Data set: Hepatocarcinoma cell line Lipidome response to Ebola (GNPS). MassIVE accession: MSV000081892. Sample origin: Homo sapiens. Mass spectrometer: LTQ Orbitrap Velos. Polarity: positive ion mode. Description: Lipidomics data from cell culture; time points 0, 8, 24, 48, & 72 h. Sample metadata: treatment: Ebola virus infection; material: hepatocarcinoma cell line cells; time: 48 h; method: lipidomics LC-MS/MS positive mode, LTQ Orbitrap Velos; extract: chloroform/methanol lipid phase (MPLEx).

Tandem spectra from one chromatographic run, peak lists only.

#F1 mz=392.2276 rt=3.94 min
97.0147(22%),
99.0472(31%),
112.9919(37%),
157.1219(27%),
262.1600(16%),
329.2066(15%),
332.2379(18%),
357.1433(31%),
374.2624(96%),
375.1755(100%)

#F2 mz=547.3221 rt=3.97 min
311.3306(16%),
417.2348(44%),
449.1316(27%),
487.1981(22%),
511.3465(16%),
512.2814(23%),
515.2509(23%),
528.7293(19%),
529.3630(100%),
530.3629(84%)

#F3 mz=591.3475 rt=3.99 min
461.4217(44%),
471.2781(18%),
493.2270(18%),
529.3538(18%),
531.2415(25%),
533.4689(30%),
556.4250(21%),
572.7401(23%),
573.4316(100%),
574.3719(46%)

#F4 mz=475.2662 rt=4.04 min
113.0409(10%),
123.0945(10%),
157.1316(9%),
329.2369(5%),
346.3249(14%),
399.2541(7%),
441.1279(24%),
457.4678(9%),
458.5600(26%),
459.3186(100%)

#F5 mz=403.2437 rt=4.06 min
271.2594(10%),
283.1858(12%),
315.2070(12%),
329.2562(16%),
343.2104(13%),
345.1484(16%),
357.3215(16%),
367.3439(13%),
385.1929(100%),
386.2166(81%)

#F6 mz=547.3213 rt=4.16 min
417.2668(38%),
427.2624(12%),
459.1649(24%),
487.1230(30%),
489.2501(23%),
512.3934(24%),
515.3104(25%),
528.4846(12%),
529.3808(100%),
530.4070(45%)

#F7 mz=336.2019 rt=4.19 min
97.1245(13%),
113.0836(6%),
115.0719(10%),
222.2148(10%),
248.2901(10%),
276.1884(10%),
278.2674(7%),
290.2650(7%),
318.2336(100%),
319.2012(38%)

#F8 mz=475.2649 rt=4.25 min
99.0897(6%),
113.0332(12%),
123.0784(11%),
157.1160(9%),
346.2044(14%),
413.3488(6%),
441.1974(21%),
457.3819(10%),
458.4290(27%),
459.2631(100%)

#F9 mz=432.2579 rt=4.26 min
99.0789(8%),
113.1093(8%),
279.2085(7%),
377.1145(15%),
381.3466(6%),
387.2917(6%),
397.2139(13%),
413.3228(6%),
414.3275(13%),
415.2774(100%)

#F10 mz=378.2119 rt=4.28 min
97.0535(75%),
99.1095(68%),
113.0013(82%),
115.0698(49%),
123.1196(46%),
141.1090(38%),
157.1324(47%),
248.0740(74%),
360.2549(100%),
361.2276(85%)

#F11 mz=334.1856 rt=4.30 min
97.0793(29%),
101.1217(22%),
109.1202(24%),
149.0518(15%),
157.0692(21%),
169.2085(24%),
171.2113(30%),
299.1634(19%),
316.1971(41%),
317.2117(100%)

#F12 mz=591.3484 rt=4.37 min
347.3010(18%),
461.3656(43%),
493.1597(26%),
503.3944(17%),
531.3666(25%),
533.2791(20%),
556.3902(19%),
572.7059(17%),
573.3813(100%),
574.4094(54%)

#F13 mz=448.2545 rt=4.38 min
97.1031(7%),
115.1320(8%),
169.0541(13%),
318.2744(17%),
371.2252(7%),
391.1511(28%),
392.1207(100%),
413.0052(15%),
430.4442(13%),
431.2602(37%)

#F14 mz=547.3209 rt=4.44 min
341.1802(23%),
417.1945(41%),
449.1170(20%),
487.3077(18%),
489.3261(23%),
512.3461(23%),
515.3310(39%),
528.7674(20%),
529.4063(100%),
530.3691(63%)

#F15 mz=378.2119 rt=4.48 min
99.0488(100%),
113.1227(62%),
115.0550(54%),
123.0414(37%),
141.1053(60%),
155.1481(25%),
157.0864(54%),
248.2070(31%),
360.3132(97%),
361.1924(87%)

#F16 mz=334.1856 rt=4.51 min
97.0323(17%),
99.0287(23%),
101.1134(24%),
115.0788(16%),
149.1041(13%),
157.1280(13%),
169.1041(20%),
171.2195(21%),
316.2113(64%),
317.1612(100%)

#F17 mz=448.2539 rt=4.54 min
99.0364(20%),
113.1018(18%),
115.1005(18%),
169.0946(31%),
318.1813(39%),
391.1498(23%),
392.1425(77%),
413.0778(29%),
430.3938(39%),
431.1966(100%)

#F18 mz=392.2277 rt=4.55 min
97.0846(17%),
99.0025(35%),
113.0881(27%),
115.0966(20%),
157.0374(16%),
329.1989(14%),
357.1558(38%),
373.3103(23%),
374.2825(85%),
375.1916(100%)

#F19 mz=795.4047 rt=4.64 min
116.0706(6%),
185.1288(82%),
187.1443(36%),
199.1445(11%),
256.2027(5%),
331.2345(100%),
409.1751(3%),
795.4072(31%)

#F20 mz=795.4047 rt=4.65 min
185.1201(13%),
187.1221(9%),
331.2462(100%),
409.2859(11%),
609.2932(29%),
663.5164(8%),
665.4507(8%),
763.5551(4%),
777.6415(6%)

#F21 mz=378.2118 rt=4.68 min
97.0505(61%),
99.0698(99%),
113.0288(59%),
115.1037(62%),
123.0976(46%),
141.0840(36%),
157.1100(32%),
248.1806(64%),
360.2679(100%),
361.2426(71%)

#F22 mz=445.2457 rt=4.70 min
207.0398(9%),
313.2179(14%),
385.0988(13%),
387.3211(8%),
401.3771(9%),
409.3851(11%),
427.2866(100%),
428.3086(41%),
429.1831(12%),
436.8969(20%)

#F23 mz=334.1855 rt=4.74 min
97.0880(33%),
101.0354(36%),
113.1215(22%),
115.0790(37%),
167.0551(25%),
169.1656(44%),
171.0030(34%),
299.2332(28%),
316.2248(79%),
317.1441(100%)

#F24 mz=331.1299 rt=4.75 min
83.0474(9%),
101.0508(6%),
175.0297(59%),
181.1032(5%),
227.0350(7%),
231.0833(35%),
275.0613(100%),
285.1698(5%),
313.1443(32%),
314.2644(8%)

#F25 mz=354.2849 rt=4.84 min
103.0743(100%),
175.1229(56%),
336.2313(13%),
337.2300(27%)

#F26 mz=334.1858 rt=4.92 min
97.0884(23%),
99.1084(13%),
113.1045(18%),
149.1116(13%),
157.1314(20%),
169.1581(28%),
171.1968(18%),
299.0448(21%),
316.2320(74%),
317.2688(100%)

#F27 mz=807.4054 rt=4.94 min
199.1106(40%),
201.1211(14%),
343.2372(67%),
661.3667(26%),
663.3939(14%),
706.4219(8%),
732.4510(100%)

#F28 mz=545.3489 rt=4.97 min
415.2784(16%),
447.1779(13%),
457.1907(13%),
485.1653(19%),
487.3477(22%),
501.4608(11%),
509.3848(15%),
510.3080(21%),
527.3052(100%),
528.3096(56%)

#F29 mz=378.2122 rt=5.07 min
97.1197(37%),
99.1346(66%),
111.1488(45%),
113.0542(49%),
115.1105(48%),
142.1840(25%),
157.0320(32%),
248.2385(31%),
360.1907(98%),
361.2051(100%)

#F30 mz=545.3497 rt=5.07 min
355.0780(24%),
415.3715(36%),
447.0078(19%),
457.2253(19%),
485.2422(24%),
487.3976(23%),
509.3741(29%),
510.3979(26%),
527.3116(100%),
528.3945(70%)

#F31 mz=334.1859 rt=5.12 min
97.0630(24%),
99.0820(20%),
101.1153(27%),
115.0296(26%),
157.0943(22%),
169.1154(19%),
171.0868(29%),
299.1426(21%),
316.2584(93%),
317.2112(100%)

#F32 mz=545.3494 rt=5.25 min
357.3543(16%),
415.4151(16%),
447.1865(16%),
457.4176(23%),
485.4115(17%),
487.3844(25%),
509.2064(17%),
510.3905(30%),
527.3635(100%),
528.4272(58%)

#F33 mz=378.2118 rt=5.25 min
98.9885(75%),
101.0683(45%),
111.1110(32%),
113.0629(46%),
115.0349(56%),
156.9898(36%),
248.1986(49%),
359.3174(31%),
360.2455(100%),
361.2261(82%)

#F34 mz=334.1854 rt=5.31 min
99.1036(17%),
109.1152(19%),
113.0969(22%),
115.0848(28%),
123.0940(18%),
169.1919(23%),
171.1951(27%),
299.0038(26%),
316.2177(90%),
317.2048(100%)

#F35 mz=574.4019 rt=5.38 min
255.1636(7%),
401.3608(7%),
444.3217(9%),
497.3901(12%),
499.3713(8%),
523.4180(7%),
539.3252(43%),
555.4747(15%),
556.4619(100%),
557.3843(93%)

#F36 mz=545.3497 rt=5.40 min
333.2585(32%),
363.2616(48%),
398.2679(31%),
457.3696(35%),
485.2500(33%),
494.4686(33%),
502.3850(25%),
527.3610(100%),
528.4022(59%),
536.9228(33%)

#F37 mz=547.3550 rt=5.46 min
97.9795(20%),
162.1701(22%),
181.1373(23%),
267.7908(26%),
316.8953(22%),
381.9812(24%),
434.3150(21%),
453.0549(24%),
458.8735(24%),
547.3624(100%)

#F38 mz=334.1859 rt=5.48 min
97.0961(23%),
99.1137(16%),
101.1247(24%),
113.1150(20%),
115.1287(17%),
167.1343(19%),
169.0832(33%),
171.1880(25%),
316.1671(74%),
317.1834(100%)

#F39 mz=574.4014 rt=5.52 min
123.1424(5%),
401.2177(5%),
444.3414(6%),
487.3993(5%),
497.3835(5%),
538.4854(7%),
539.3989(23%),
555.4564(8%),
556.4789(100%),
557.4653(87%)

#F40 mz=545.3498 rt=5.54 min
271.1440(15%),
387.2074(12%),
401.2376(12%),
447.2614(21%),
457.3833(29%),
481.5273(11%),
510.4476(30%),
513.3038(11%),
527.4611(100%),
528.4133(13%)

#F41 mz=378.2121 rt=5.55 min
97.1241(44%),
99.1059(100%),
111.1220(46%),
115.1394(76%),
141.0876(56%),
248.2768(59%),
322.1680(68%),
343.3195(32%),
360.3009(94%),
361.1637(91%)

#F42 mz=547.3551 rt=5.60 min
311.3260(13%),
362.3113(10%),
417.3283(25%),
447.2811(12%),
487.3757(27%),
488.3993(16%),
501.4722(10%),
512.3928(10%),
529.3964(100%),
530.4289(35%)

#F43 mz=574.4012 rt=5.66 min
123.0916(8%),
369.0999(7%),
401.3245(10%),
487.2906(17%),
521.1646(8%),
523.4048(8%),
539.3210(38%),
556.3565(58%),
557.4007(100%),
574.4047(17%)

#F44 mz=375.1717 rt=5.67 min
263.0471(46%),
319.1096(100%),
375.1726(60%)

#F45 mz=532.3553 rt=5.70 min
431.2354(24%),
487.3180(100%),
515.3985(5%)

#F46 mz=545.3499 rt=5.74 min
329.1275(23%),
353.2530(34%),
473.3618(24%),
481.2696(24%),
485.3770(24%),
500.3695(37%),
501.3523(33%),
510.3960(38%),
525.6003(28%),
527.4835(100%)

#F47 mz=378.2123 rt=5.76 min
97.0770(41%),
99.0344(67%),
101.1016(27%),
113.0480(36%),
115.1186(38%),
157.1142(33%),
248.1424(43%),
322.2274(41%),
360.0835(100%),
361.2578(66%)

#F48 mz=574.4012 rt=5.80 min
327.3372(12%),
401.3221(14%),
444.3314(14%),
497.3530(24%),
511.4631(14%),
538.8481(31%),
539.4764(58%),
555.5107(20%),
556.5094(77%),
557.3602(100%)

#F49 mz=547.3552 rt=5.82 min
96.0829(26%),
141.8358(22%),
151.0500(23%),
270.1749(27%),
317.0298(25%),
385.1508(23%),
438.5349(23%),
464.1324(27%),
479.5664(22%),
547.3543(100%)

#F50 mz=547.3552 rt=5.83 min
417.3171(20%),
459.2911(18%),
487.4187(22%),
489.2656(12%),
501.4733(12%),
503.3192(13%),
528.4293(11%),
529.3699(100%),
530.2971(51%),
538.4241(13%)

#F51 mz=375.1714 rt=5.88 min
263.0471(27%),
319.1096(98%),
375.1724(100%)

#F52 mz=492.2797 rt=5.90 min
113.0773(18%),
123.0986(19%),
157.0979(14%),
184.1051(14%),
362.1901(40%),
432.3365(16%),
457.2688(16%),
473.3673(30%),
474.3488(100%),
475.3466(38%)

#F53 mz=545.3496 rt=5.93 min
197.2263(18%),
227.9593(13%),
327.1178(19%),
411.3476(14%),
440.3616(13%),
462.2714(15%),
509.8105(15%),
510.4769(27%),
527.4910(100%),
528.3839(31%)

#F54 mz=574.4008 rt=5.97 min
389.3875(18%),
401.3817(20%),
444.3113(26%),
487.4062(19%),
497.4044(24%),
499.4412(20%),
539.3477(66%),
555.3770(17%),
556.4896(73%),
557.3632(100%)

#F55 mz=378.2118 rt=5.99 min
97.0603(69%),
99.0730(73%),
113.0400(52%),
115.0144(52%),
141.0428(45%),
157.0898(40%),
248.0952(45%),
322.0837(60%),
360.2815(100%),
361.3014(76%)

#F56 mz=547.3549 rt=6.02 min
417.3473(14%),
459.3801(14%),
487.3159(26%),
503.4802(9%),
511.4855(10%),
528.7333(20%),
529.4316(100%),
530.3920(62%),
538.1666(49%),
538.9441(22%)

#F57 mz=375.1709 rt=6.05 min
263.0472(48%),
319.1097(100%),
375.1727(63%)

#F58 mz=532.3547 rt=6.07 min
319.1099(5%),
375.1725(100%),
431.2352(72%),
487.2977(22%),
532.3562(3%)

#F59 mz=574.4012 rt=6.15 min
312.0867(9%),
327.2632(9%),
444.2470(9%),
466.3321(10%),
479.3478(8%),
487.4398(31%),
529.2301(9%),
539.3405(39%),
555.7540(16%),
557.1340(100%)

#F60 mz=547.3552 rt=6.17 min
417.3379(10%),
459.4932(13%),
485.5229(9%),
487.4118(35%),
488.3920(23%),
489.2849(8%),
511.4786(10%),
529.4069(100%),
530.3484(52%),
547.3560(90%)

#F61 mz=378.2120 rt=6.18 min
99.0400(68%),
111.1273(35%),
113.0857(65%),
115.1155(66%),
123.1200(50%),
248.1640(65%),
321.1934(63%),
322.2458(100%),
360.4327(96%),
361.3215(61%)

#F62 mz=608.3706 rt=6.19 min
248.2125(16%),
435.3842(13%),
478.2453(20%),
548.4159(21%),
555.3517(13%),
573.5409(22%),
589.4948(18%),
590.4637(52%),
591.4571(100%),
608.3668(42%)

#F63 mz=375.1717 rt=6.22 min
263.0471(45%),
319.1097(100%),
375.1726(58%)

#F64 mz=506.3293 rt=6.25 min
471.3252(5%),
487.4806(7%),
488.4103(14%),
489.3734(100%),
489.9807(4%)

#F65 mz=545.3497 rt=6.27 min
341.1570(14%),
371.3229(18%),
415.4626(12%),
424.3666(12%),
473.9078(12%),
485.3125(10%),
509.5248(26%),
510.4305(23%),
527.3647(100%),
528.3968(60%)

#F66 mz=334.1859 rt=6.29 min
97.1313(24%),
113.0978(22%),
149.1106(18%),
157.1395(18%),
167.0601(18%),
169.1603(27%),
171.0623(26%),
299.2254(19%),
316.1918(83%),
317.1429(100%)

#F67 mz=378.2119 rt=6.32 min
99.0642(46%),
111.0605(25%),
113.0665(35%),
141.1559(28%),
142.1284(13%),
157.1138(24%),
159.1815(13%),
248.1369(28%),
360.3596(100%),
361.2444(58%)

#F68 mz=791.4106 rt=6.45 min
199.1285(35%),
201.1370(18%),
343.2233(100%),
574.3268(4%),
585.2581(9%),
645.3383(21%),
647.3718(6%),
716.4131(78%),
759.4715(4%),
773.5793(5%)

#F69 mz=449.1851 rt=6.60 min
147.0107(8%),
165.0686(3%),
243.0211(100%),
361.2541(3%),
417.1874(25%),
431.3643(14%)

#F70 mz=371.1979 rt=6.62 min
83.0690(7%),
101.1278(5%),
159.0228(45%),
165.1052(9%),
211.0371(8%),
215.0756(100%),
315.2002(7%),
353.2518(10%),
355.1613(9%),
371.1973(10%)

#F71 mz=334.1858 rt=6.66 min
97.0568(22%),
99.0610(18%),
101.1372(39%),
113.1385(22%),
115.0364(29%),
167.0493(19%),
169.0713(21%),
171.0959(25%),
316.3046(100%),
317.1419(80%)

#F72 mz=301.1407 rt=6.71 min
183.1552(13%),
213.1700(17%),
227.1553(12%),
240.1170(52%),
241.2491(49%),
255.2250(28%),
269.1960(13%),
283.1874(100%),
284.2593(26%),
301.1439(78%)

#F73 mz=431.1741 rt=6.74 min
215.1371(16%),
241.1538(11%),
243.1047(6%),
271.1971(39%),
279.1250(16%),
319.1139(16%),
335.1577(98%),
353.2112(9%),
375.1231(100%),
413.2957(10%)

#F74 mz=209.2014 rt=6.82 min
149.0199(77%),
151.1557(6%),
163.1027(4%),
167.0445(44%),
182.1968(6%),
191.0729(100%)

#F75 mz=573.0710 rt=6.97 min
327.3187(18%),
384.9969(12%),
443.3090(27%),
513.3441(14%),
517.0198(55%),
537.5270(17%),
554.4868(22%),
555.4528(100%),
556.4024(19%),
563.9656(11%)

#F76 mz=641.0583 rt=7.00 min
367.1993(26%),
397.2424(28%),
453.2656(35%),
511.2784(50%),
581.3064(62%),
583.4522(54%),
584.2697(42%),
622.5042(46%),
623.4326(100%),
624.4269(32%)

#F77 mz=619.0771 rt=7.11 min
375.3560(8%),
489.4467(12%),
531.4731(13%),
559.4192(18%),
561.4410(10%),
573.2838(56%),
583.5195(15%),
600.6922(46%),
601.3253(100%),
602.3652(9%)

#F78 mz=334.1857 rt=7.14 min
101.0768(19%),
109.1405(23%),
113.1241(14%),
115.1102(18%),
169.0996(16%),
171.0515(26%),
213.2013(20%),
299.0829(23%),
316.1215(70%),
317.1803(100%)

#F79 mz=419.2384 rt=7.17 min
289.1916(6%),
331.3779(23%),
359.3004(16%),
361.2650(10%),
363.2337(62%),
373.3227(6%),
383.2481(12%),
400.6892(9%),
401.3721(100%),
402.3425(20%)

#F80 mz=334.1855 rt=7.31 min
119.0856(100%),
120.0889(68%),
212.2376(18%),
213.2411(30%),
215.2566(5%)

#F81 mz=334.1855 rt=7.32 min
119.0893(89%),
120.0372(70%),
121.1406(5%),
212.2704(60%),
213.2557(100%),
214.2493(32%),
216.2657(5%),
316.1586(12%),
317.2921(4%)

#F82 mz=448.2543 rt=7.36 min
99.0482(23%),
141.1230(37%),
169.0480(26%),
289.1670(21%),
290.1995(25%),
318.1556(29%),
413.3473(31%),
429.4332(40%),
430.4177(55%),
431.2582(100%)

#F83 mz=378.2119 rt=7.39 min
99.0332(50%),
101.1221(20%),
112.9989(39%),
123.0822(23%),
141.0763(23%),
157.0879(28%),
191.1423(18%),
248.2255(29%),
360.2837(100%),
361.1978(57%)

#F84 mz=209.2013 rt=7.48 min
113.0728(4%),
149.0157(89%),
151.1020(4%),
163.1434(7%),
167.0130(46%),
189.8867(3%),
191.0562(100%)

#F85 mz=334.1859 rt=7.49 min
119.0856(100%),
120.0890(67%),
212.2377(16%),
213.2412(22%),
241.2729(3%),
316.1902(3%)

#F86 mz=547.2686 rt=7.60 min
184.1230(23%),
417.3737(16%),
443.4828(5%),
459.3242(12%),
487.3541(15%),
489.2563(6%),
511.4307(8%),
528.4284(26%),
529.3729(100%),
530.4135(33%)

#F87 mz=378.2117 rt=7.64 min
99.0023(20%),
111.0459(10%),
113.1082(10%),
115.1024(11%),
248.1951(10%),
320.9646(29%),
322.0192(100%),
359.3909(11%),
360.2701(26%),
361.2079(15%)

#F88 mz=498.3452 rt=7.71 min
104.0896(11%),
105.1069(4%),
184.0739(36%),
185.0677(13%),
186.0572(5%),
478.3955(5%),
479.4155(100%),
480.3694(85%)

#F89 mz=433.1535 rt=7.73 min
215.1818(11%),
223.0370(7%),
245.0271(9%),
271.1900(9%),
279.1011(25%),
321.0367(22%),
335.1783(85%),
377.0936(100%),
415.2719(6%),
433.1568(15%)

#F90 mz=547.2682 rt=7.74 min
184.0473(23%),
311.3390(4%),
417.3388(5%),
459.3107(8%),
487.4169(5%),
491.2221(13%),
503.4801(4%),
528.4191(87%),
529.4376(100%),
530.3959(21%)

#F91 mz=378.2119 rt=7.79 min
97.0500(31%),
99.1082(47%),
111.1066(26%),
113.0835(42%),
115.1371(27%),
141.1452(23%),
157.1530(35%),
322.1119(42%),
360.3889(100%),
361.3429(42%)

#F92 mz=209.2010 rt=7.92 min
135.1779(3%),
149.0604(72%),
151.1787(6%),
153.1262(4%),
163.1375(4%),
167.0412(43%),
191.1229(100%)

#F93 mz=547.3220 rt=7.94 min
417.1876(21%),
459.3015(18%),
487.2476(23%),
489.3013(15%),
503.3086(11%),
511.5503(10%),
512.4327(11%),
528.5078(15%),
529.4351(100%),
530.3659(55%)

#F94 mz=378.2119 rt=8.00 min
97.0714(39%),
101.0493(34%),
111.1320(27%),
113.1108(64%),
115.1143(49%),
157.1918(42%),
248.2603(44%),
359.3905(33%),
360.4163(100%),
361.1963(67%)

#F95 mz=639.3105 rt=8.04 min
337.0240(3%),
338.0276(3%),
393.0867(5%),
394.0901(9%),
395.0919(8%),
526.1844(18%),
527.1869(31%),
582.2463(31%),
583.2493(100%),
639.3120(16%)

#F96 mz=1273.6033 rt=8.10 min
525.1872(13%),
581.2601(40%),
637.3535(100%)

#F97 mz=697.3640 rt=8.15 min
567.5016(10%),
623.3209(5%),
637.3450(100%),
638.4692(10%),
639.5537(5%),
659.3468(27%),
660.4614(9%),
678.7496(6%),
679.5239(17%),
680.5387(6%)

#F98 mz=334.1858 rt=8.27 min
109.0328(21%),
113.1349(16%),
115.1534(27%),
157.1760(16%),
167.0950(17%),
169.1621(17%),
171.1016(45%),
299.1961(20%),
316.1943(91%),
317.2556(100%)

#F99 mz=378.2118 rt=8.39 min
97.0334(41%),
99.0392(88%),
101.1192(42%),
113.0970(53%),
115.0903(50%),
123.1296(32%),
141.1444(34%),
157.1533(33%),
360.2875(73%),
361.1828(100%)

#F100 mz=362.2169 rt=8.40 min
119.0856(100%),
120.0889(58%),
240.2688(25%),
241.2723(46%),
242.2747(4%)
